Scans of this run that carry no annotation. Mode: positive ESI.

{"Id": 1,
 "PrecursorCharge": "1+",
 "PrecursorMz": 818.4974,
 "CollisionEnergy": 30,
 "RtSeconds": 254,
 "x": [86.0963, 124.9998, 184.0732, 185.0760, 635.4315],
 "I": [4, 2, 100, 4, 2]}

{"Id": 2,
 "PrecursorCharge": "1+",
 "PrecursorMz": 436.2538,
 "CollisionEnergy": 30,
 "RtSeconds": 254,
 "x": [99.0439, 149.0231, 184.1138, 278.3315, 280.9083],
 "I": [100, 80, 64, 70, 73]}

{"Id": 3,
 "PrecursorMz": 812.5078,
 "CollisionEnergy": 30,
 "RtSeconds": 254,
 "x": [86.0965, 125.0001, 184.0730, 185.0765, 629.4244, 812.5138],
 "I": [4, 2, 100, 4, 3, 2]}

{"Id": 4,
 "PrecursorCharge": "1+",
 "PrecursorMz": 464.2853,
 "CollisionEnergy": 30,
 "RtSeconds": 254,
 "x": [88.1120, 97.0124, 97.0646, 102.1281, 253.3058, 446.3726, 451.0735],
 "I": [100, 61, 55, 60, 65, 56, 60]}

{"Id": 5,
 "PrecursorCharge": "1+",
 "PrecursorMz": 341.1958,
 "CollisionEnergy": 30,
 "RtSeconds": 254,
 "x": [76.8746, 101.0607, 209.0763, 221.2121],
 "I": [74, 78, 100, 86]}

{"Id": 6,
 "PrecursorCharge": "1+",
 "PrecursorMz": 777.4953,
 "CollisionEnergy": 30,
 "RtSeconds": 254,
 "x": [84.0809, 86.0966, 123.1165, 184.0731, 185.0765, 251.0651],
 "I": [2, 2, 3, 100, 5, 2]}

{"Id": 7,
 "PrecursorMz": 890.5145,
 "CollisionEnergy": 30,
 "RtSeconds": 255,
 "x": [184.0731, 185.0769, 640.3638, 707.4839],
 "I": [100, 3, 2, 2]}

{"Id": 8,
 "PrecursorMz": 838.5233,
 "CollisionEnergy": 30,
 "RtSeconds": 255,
 "x": [124.9999, 184.0731, 185.0771, 655.4332, 838.5318],
 "I": [2, 100, 4, 5, 3]}

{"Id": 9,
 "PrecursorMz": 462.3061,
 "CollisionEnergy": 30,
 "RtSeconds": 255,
 "x": [76.9669, 88.1122, 247.0377, 332.0523, 360.7366],
 "I": [53, 100, 46, 52, 48]}

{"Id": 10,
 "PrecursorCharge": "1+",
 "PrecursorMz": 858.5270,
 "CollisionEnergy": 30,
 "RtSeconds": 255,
 "x": [124.9995, 184.0733, 185.0765],
 "I": [3, 100, 2]}

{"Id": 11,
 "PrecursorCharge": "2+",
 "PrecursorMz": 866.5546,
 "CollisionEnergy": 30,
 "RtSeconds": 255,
 "x": [166.1588, 184.0732, 184.1694, 202.1071, 216.1228, 284.1852, 285.1810, 298.2011, 367.2593, 385.2691, 499.3006, 617.9048, 618.4079, 658.9464, 715.9612, 716.4623, 759.4968, 759.9965, 866.5567, 1151.7349, 1434.9127, 1435.9120],
 "I": [19, 28, 52, 22, 57, 10, 22, 19, 10, 12, 13, 13, 12, 12, 12, 10, 14, 15, 100, 11, 13, 10]}

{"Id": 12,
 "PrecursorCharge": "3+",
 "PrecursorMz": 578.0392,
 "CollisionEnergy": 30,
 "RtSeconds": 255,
 "x": [184.1687, 202.1073, 216.1227, 284.1856, 284.6834, 285.1819, 325.7234, 334.7279, 375.7661, 391.7432, 476.3136, 476.8183, 485.2856, 506.6670, 507.0009, 507.3326, 544.6769, 578.0396, 585.3760, 699.4064, 717.9591, 868.5525],
 "I": [16, 34, 45, 18, 36, 19, 15, 23, 14, 23, 18, 11, 28, 27, 25, 11, 15, 100, 18, 18, 17, 14]}

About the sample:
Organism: Caenorhabditis elegans
Acquired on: Thermo Orbitrap ID-X Tribrid
Study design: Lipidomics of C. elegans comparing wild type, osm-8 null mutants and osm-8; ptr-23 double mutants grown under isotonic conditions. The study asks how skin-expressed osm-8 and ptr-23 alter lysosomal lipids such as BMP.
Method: positive mode lipidomics, C18
Time: day 1 adult
Medium: NGM plates with OP50, 51 mM NaCl
Genotype: wild type
Material: whole worms (day 1 adults)
Title: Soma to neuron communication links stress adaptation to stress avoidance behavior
